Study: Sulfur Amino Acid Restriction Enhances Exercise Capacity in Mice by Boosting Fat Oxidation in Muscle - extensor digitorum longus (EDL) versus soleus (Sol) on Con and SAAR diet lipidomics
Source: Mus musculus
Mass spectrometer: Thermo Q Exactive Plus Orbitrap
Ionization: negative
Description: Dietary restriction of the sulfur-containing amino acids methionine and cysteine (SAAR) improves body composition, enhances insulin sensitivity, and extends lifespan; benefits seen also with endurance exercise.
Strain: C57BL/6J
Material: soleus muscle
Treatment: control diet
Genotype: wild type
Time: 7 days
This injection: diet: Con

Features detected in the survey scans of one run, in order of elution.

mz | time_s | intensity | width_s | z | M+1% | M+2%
208.098 | 688 | 1.3e4 | 16 | - | - | -
351.252 | 689 | 1.5e5 | 9 | 1 | 23 | -
355.286 | 689 | 6.9e4 | 23 | - | - | -
969.860 | 689 | 4.1e4 | 9 | 1 | 58 | -
593.515 | 689 | 2.3e4 | 19 | - | - | -
284.130 | 689 | 2.1e4 | 44 | - | - | -
607.422 | 689 | 2.1e4 | 9 | - | - | -
686.570 | 691 | 2.5e4 | 60 | - | - | -
646.955 | 691 | 2.3e4 | 31 | - | - | -
755.653 | 691 | 1.9e4 | 31 | - | - | -
237.150 | 691 | 1.7e4 | 14 | - | - | -
310.177 | 691 | 1.7e4 | 17 | - | - | -
468.306 | 691 | 1.7e4 | 34 | - | - | -
307.264 | 692 | 1.9e5 | 17 | - | - | -
267.124 | 692 | 2.7e4 | 26 | - | - | -
623.526 | 692 | 2.6e4 | 21 | - | - | -
220.845 | 692 | 2.6e4 | 60 | - | - | -
262.856 | 692 | 1.7e4 | 16 | - | - | -
272.231 | 692 | 1.6e4 | 11 | - | - | -
369.301 | 694 | 1.7e5 | 13 | 1 | 23 | -
403.264 | 694 | 1.4e5 | 10 | 1 | 31 | -
255.100 | 694 | 4.1e4 | 20 | - | - | -
493.372 | 694 | 2.3e4 | 36 | - | - | -
466.073 | 694 | 2.3e4 | 9 | - | - | -
697.490 | 694 | 2.2e4 | 10 | - | - | -
298.943 | 695 | 4.9e4 | 46 | - | - | -
232.925 | 695 | 1.9e4 | 16 | - | - | -
203.799 | 695 | 1.7e4 | 21 | - | - | -
393.172 | 697 | 5.1e4 | 110 | - | - | -
509.457 | 697 | 3.8e4 | 9 | - | - | -
778.504 | 697 | 3.0e4 | 11 | - | - | -
395.353 | 697 | 2.7e4 | 21 | - | - | -
724.666 | 697 | 2.0e4 | 16 | - | - | -
753.577 | 697 | 1.9e4 | 36 | - | - | -
770.664 | 697 | 1.9e4 | 14 | - | - | -
299.223 | 697 | 1.8e4 | 31 | - | - | -
867.519 | 697 | 1.7e4 | 6 | - | - | -
221.118 | 697 | 1.6e4 | 13 | - | - | -
479.447 | 698 | 5.7e4 | 10 | 1 | 46 | -
308.268 | 698 | 3.9e4 | 19 | - | - | -
